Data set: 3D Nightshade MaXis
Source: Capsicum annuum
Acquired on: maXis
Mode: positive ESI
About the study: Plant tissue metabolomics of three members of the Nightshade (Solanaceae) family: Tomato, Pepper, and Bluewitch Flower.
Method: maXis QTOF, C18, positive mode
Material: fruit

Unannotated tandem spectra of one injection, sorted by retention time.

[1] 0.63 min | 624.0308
267.9448, 1.8
269.9368, 1.7
311.9469, 1.3
329.9624, 1.6
331.9527, 1.4
333.9495, 1.4
349.9655, 1.8
351.9598, 1.5
373.9610, 1.9
393.9681, 4.6
413.9762, 2.0
414.9635, 1.3
415.9713, 2.2
455.9924, 2.9
475.9920, 5.1
477.9882, 7.0
540.0055, 17.2
541.0048, 1.7
558.0176, 4.7
559.0208, 1.7
622.0286, 100.0
624.0316, 2.9

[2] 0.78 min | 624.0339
287.9460, 1.2
289.9453, 2.1
291.9395, 1.5
312.9378, 1.5
331.9549, 2.5
333.9472, 1.9
349.9679, 1.3
351.9608, 1.2
353.9567, 1.5
391.9703, 1.4
393.9700, 4.3
413.9750, 3.5
415.9725, 3.1
455.9852, 4.0
457.9803, 1.9
475.9915, 5.7
477.9887, 7.8
495.9947, 1.4
540.0049, 16.2
541.0052, 2.1
558.0142, 5.7
622.0290, 100.0

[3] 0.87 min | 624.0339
289.9411, 2.3
331.9551, 2.5
333.9445, 1.7
351.9598, 1.0
353.9517, 1.8
393.9718, 4.7
411.9851, 1.2
413.9789, 1.5
415.9730, 2.0
435.9793, 1.2
455.9883, 4.0
457.9867, 1.8
475.9947, 4.5
477.9903, 7.5
478.9851, 1.0
495.9952, 1.2
540.0065, 16.0
541.0027, 1.7
542.0081, 1.2
558.0168, 6.2
622.0290, 100.0
624.0339, 2.9

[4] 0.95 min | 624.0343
191.9567, 1.2
269.9370, 1.5
289.9425, 2.3
290.9273, 1.3
311.9464, 1.5
331.9526, 2.1
351.9596, 2.2
391.9800, 1.2
393.9710, 4.1
395.9618, 1.6
413.9733, 1.8
415.9759, 2.5
455.9849, 3.9
457.9817, 1.6
475.9941, 4.1
476.9856, 1.2
477.9870, 6.6
540.0059, 14.0
541.0068, 1.4
558.0157, 4.9
622.0291, 100.0
624.0345, 2.6

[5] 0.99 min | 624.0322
289.9430, 1.5
290.9249, 1.7
311.9453, 1.3
316.9435, 1.5
331.9519, 2.3
333.9503, 2.2
351.9588, 3.0
353.9603, 2.1
393.9698, 4.4
395.9637, 1.6
413.9770, 2.9
414.9594, 1.4
415.9736, 2.5
455.9872, 2.0
475.9919, 4.3
477.9875, 6.1
495.9978, 1.2
540.0063, 13.0
541.0071, 1.8
558.0175, 6.0
622.0294, 100.0
624.0283, 2.6

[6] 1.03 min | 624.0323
125.9918, 1.4
267.9401, 1.6
269.9363, 1.4
290.9285, 1.7
309.9523, 1.2
331.9559, 1.8
351.9608, 1.3
352.9413, 1.2
391.9728, 1.6
393.9706, 4.9
411.9812, 1.8
413.9739, 3.5
415.9721, 4.2
433.9797, 1.6
455.9850, 2.6
457.9793, 2.4
475.9936, 4.0
477.9894, 7.7
540.0059, 15.9
558.0174, 4.7
622.0289, 100.0
624.0341, 1.5

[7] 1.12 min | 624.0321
289.9427, 1.6
329.9574, 1.3
331.9531, 2.6
351.9607, 2.0
352.9542, 1.7
353.9534, 1.4
373.9630, 1.5
391.9731, 1.5
393.9690, 3.9
395.9611, 2.0
413.9745, 2.9
415.9714, 2.5
455.9885, 2.4
457.9820, 1.3
475.9931, 3.3
477.9861, 4.9
540.0052, 12.6
541.0058, 2.9
558.0149, 5.1
559.0212, 1.4
622.0287, 100.0
624.0320, 2.4

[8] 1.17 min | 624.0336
287.9461, 1.7
289.9435, 1.8
291.9367, 1.4
292.9287, 1.2
331.9511, 3.9
333.9528, 1.1
351.9622, 2.0
371.9691, 1.2
393.9689, 5.1
395.9666, 1.3
411.9809, 1.1
413.9745, 1.6
415.9710, 3.2
455.9872, 3.8
457.9811, 1.3
475.9925, 5.0
477.9868, 6.7
540.0043, 16.0
541.0064, 2.0
558.0152, 4.5
622.0294, 100.0
624.0336, 2.1

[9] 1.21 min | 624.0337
125.9931, 1.4
248.9797, 1.5
269.9403, 1.1
289.9491, 1.1
291.9365, 1.2
311.9512, 1.0
329.9518, 1.2
331.9536, 1.1
351.9602, 3.2
354.9367, 1.2
393.9726, 3.2
413.9792, 2.6
415.9710, 3.2
455.9863, 4.0
475.9910, 3.9
477.9893, 5.5
540.0046, 15.0
541.0187, 1.4
558.0181, 4.1
622.0298, 100.0
624.0333, 3.5

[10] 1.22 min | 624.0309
186.9644, 1.5
245.9355, 2.3
248.9779, 1.1
269.9377, 1.1
287.9482, 2.4
289.9416, 1.4
291.9350, 1.4
331.9518, 3.3
333.9490, 2.6
351.9593, 3.4
352.9460, 1.3
393.9691, 3.2
413.9763, 2.6
415.9708, 3.0
455.9863, 4.4
475.9894, 5.7
477.9885, 6.1
540.0056, 17.1
541.0101, 1.6
558.0135, 5.4
622.0290, 100.0
624.0356, 4.7

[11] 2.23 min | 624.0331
247.9344, 1.1
269.9425, 1.2
287.9472, 1.6
289.9449, 1.4
291.9381, 1.4
311.9450, 1.5
331.9520, 1.6
393.9704, 5.4
411.9786, 1.5
413.9780, 3.6
415.9774, 1.9
455.9884, 4.7
457.9843, 1.2
475.9921, 3.2
477.9870, 6.7
494.0064, 1.2
540.0041, 11.0
541.0098, 1.5
558.0161, 3.5
622.0287, 100.0
622.1426, 1.2
624.0335, 3.8

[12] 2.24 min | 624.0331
125.9928, 1.5
227.9263, 1.5
245.9399, 1.4
248.9826, 1.4
287.9480, 2.0
331.9578, 1.4
333.9490, 2.0
351.9608, 3.0
353.9543, 2.5
393.9716, 4.4
413.9781, 2.5
415.9720, 3.8
455.9886, 2.7
457.9879, 1.3
475.9921, 3.7
477.9886, 8.7
540.0060, 14.5
541.0040, 2.1
558.0152, 5.9
559.0184, 2.1
622.0289, 100.0
624.0327, 2.4

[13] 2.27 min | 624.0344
125.9938, 1.4
247.9286, 1.8
289.9461, 3.1
311.9560, 1.5
331.9543, 2.2
333.9489, 1.3
351.9588, 2.1
353.9569, 1.6
393.9700, 2.9
413.9766, 2.3
415.9760, 2.2
433.9795, 1.2
455.9885, 3.5
457.9793, 1.8
475.9915, 4.6
477.9897, 5.3
478.9864, 1.4
540.0049, 15.8
541.0063, 2.2
558.0151, 4.9
622.0292, 100.0
624.0315, 3.1

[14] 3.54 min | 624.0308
269.9389, 1.5
289.0531, 1.9
289.9407, 1.7
290.9257, 2.0
331.9574, 1.9
333.9585, 1.5
353.9572, 1.9
357.2114, 2.2
373.9576, 1.8
391.9741, 1.7
393.9711, 5.4
413.9776, 3.8
415.9709, 2.6
455.9883, 3.4
457.9881, 1.4
475.9918, 3.5
477.9907, 7.0
540.0060, 18.4
541.0109, 2.3
558.0171, 3.8
622.0293, 100.0
624.0317, 2.8

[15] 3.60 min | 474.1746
121.0998, 6.5
161.1324, 11.1
189.1630, 13.9
200.0456, 8.3
201.0074, 28.6
205.1927, 6.0
219.0176, 31.4
237.0283, 14.9
243.0443, 6.0
261.0276, 89.3
262.0342, 12.0
279.0387, 100.0
280.0414, 10.0
289.0186, 8.5
301.2129, 8.1
303.0419, 8.8
321.0479, 21.5
335.0662, 16.7
347.0292, 9.8
389.0388, 30.4
407.0497, 6.2
467.0726, 7.5

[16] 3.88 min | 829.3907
109.0744, 3.1
120.0807, 10.5
121.0832, 4.5
137.0714, 5.2
146.0602, 7.5
165.1408, 4.2
250.1553, 100.0
251.1573, 19.1
265.1323, 3.3
282.1110, 4.5
293.1287, 6.0
299.1390, 3.3
310.1894, 16.0
311.1944, 5.2
312.2058, 5.2
338.1852, 12.2
339.1866, 3.4
356.1970, 9.1
363.0903, 3.4
365.1046, 5.5
474.2025, 4.2
829.3912, 7.8

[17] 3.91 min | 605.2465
98.9757, 5.0
129.0557, 6.5
149.1319, 5.6
158.9965, 4.9
201.0074, 19.9
215.1788, 5.3
219.0176, 27.8
237.0285, 14.6
261.0280, 84.9
262.0285, 8.7
271.2411, 6.3
279.0387, 100.0
280.0405, 12.1
303.0370, 6.6
321.0494, 29.2
335.0656, 10.9
336.0650, 5.6
347.0287, 5.6
389.0386, 31.7
407.0480, 10.2
467.0714, 7.2
489.2490, 11.3

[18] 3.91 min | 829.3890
120.0815, 3.1
137.0716, 5.9
146.0606, 5.2
199.1237, 2.7
222.1600, 3.4
225.1029, 3.0
250.1557, 100.0
251.1582, 14.7
282.1140, 3.0
310.1908, 10.8
311.1951, 4.3
312.2062, 6.0
338.1866, 9.0
339.1891, 3.0
356.1953, 6.1
363.0903, 22.3
365.1044, 29.0
366.1102, 3.0
474.2012, 3.1
667.3303, 10.6
668.3322, 4.6
829.3839, 11.5

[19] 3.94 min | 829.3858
120.0810, 6.0
137.0741, 8.0
146.0603, 12.0
250.1551, 100.0
251.1591, 17.5
265.1344, 6.6
282.1149, 7.6
310.1905, 21.8
311.1924, 9.1
338.1865, 22.1
356.1991, 9.9
357.2005, 6.0
363.0896, 63.5
365.1053, 81.4
366.1071, 11.5
367.1105, 5.2
425.1816, 6.0
667.3270, 29.4
668.3333, 12.4
669.3354, 6.0
723.3453, 8.2
829.3882, 27.7

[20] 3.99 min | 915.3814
245.0607, 12.3
261.0273, 11.5
279.0384, 17.7
321.0473, 9.1
343.2234, 6.8
389.0372, 10.6
389.1052, 17.8
405.1003, 47.4
406.1049, 9.0
407.1158, 70.0
433.0962, 7.0
449.0881, 36.9
450.0930, 7.9
451.1045, 100.0
452.1120, 9.2
467.0701, 12.9
563.2482, 8.8
709.3414, 8.7
753.3304, 14.8
754.3301, 9.5
871.3880, 9.1
915.3799, 17.2

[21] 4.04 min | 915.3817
149.1329, 9.9
245.0627, 14.6
261.0275, 14.9
279.0374, 21.9
321.0513, 12.1
343.2230, 11.7
389.1046, 25.7
405.0997, 89.9
406.1034, 13.5
407.1158, 95.1
408.1245, 11.1
433.0911, 15.9
449.0885, 42.4
451.1043, 100.0
452.1063, 14.9
467.0691, 9.2
487.2688, 10.3
563.2546, 11.9
709.3386, 12.6
753.3241, 24.0
754.3315, 13.5
915.3770, 31.7

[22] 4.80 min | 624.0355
123.9962, 1.6
269.9327, 1.3
289.9447, 2.0
290.9408, 1.2
309.9522, 1.5
311.9458, 1.8
329.9598, 1.6
331.9513, 1.8
351.9600, 1.3
393.9684, 3.8
395.9600, 1.6
413.9729, 2.4
415.9681, 1.7
455.9857, 3.6
457.9801, 1.2
475.9889, 4.4
477.9904, 5.5
540.0055, 13.9
541.0138, 2.1
558.0176, 6.3
622.0295, 100.0
624.0301, 3.4

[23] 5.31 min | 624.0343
125.9946, 1.8
289.9408, 2.2
290.9289, 1.5
331.9548, 1.7
332.9525, 1.5
351.9674, 2.1
393.9687, 4.3
395.9678, 1.5
413.9758, 3.9
415.9727, 3.6
435.9766, 1.7
455.9888, 5.5
475.9930, 3.5
476.9911, 1.9
477.9891, 8.5
540.0051, 17.2
541.0040, 1.7
558.0197, 5.0
559.0060, 2.6
622.0292, 100.0
624.0336, 2.9

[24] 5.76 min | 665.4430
287.0511, 4.8
665.4440, 100.0

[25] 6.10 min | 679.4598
301.0701, 5.7
679.4601, 100.0

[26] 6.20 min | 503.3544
503.3543, 100.0
503.4354, 3.5

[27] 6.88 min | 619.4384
289.9452, 25.3
331.9498, 47.3
393.9706, 23.5
415.9783, 23.0
475.9919, 65.8
477.9890, 55.6
540.0042, 100.0
558.0156, 66.6
619.4364, 62.9

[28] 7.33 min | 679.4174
679.4193, 100.0

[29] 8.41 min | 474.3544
169.0878, 4.0
362.2305, 13.2
471.3622, 4.9
472.3589, 6.0
474.3551, 100.0

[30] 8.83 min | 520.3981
149.0958, 8.3
190.1217, 9.8
191.1057, 22.6
193.1207, 2.9
208.1342, 6.2
209.1180, 6.2
219.0986, 5.2
232.1319, 16.8
233.1358, 5.2
237.1123, 4.8
250.1435, 100.0
251.1459, 22.3
252.1514, 3.7
278.1395, 18.8
279.1429, 3.9
296.1494, 21.5
297.1553, 3.1
408.2723, 15.0
409.2798, 3.5
520.3982, 54.7
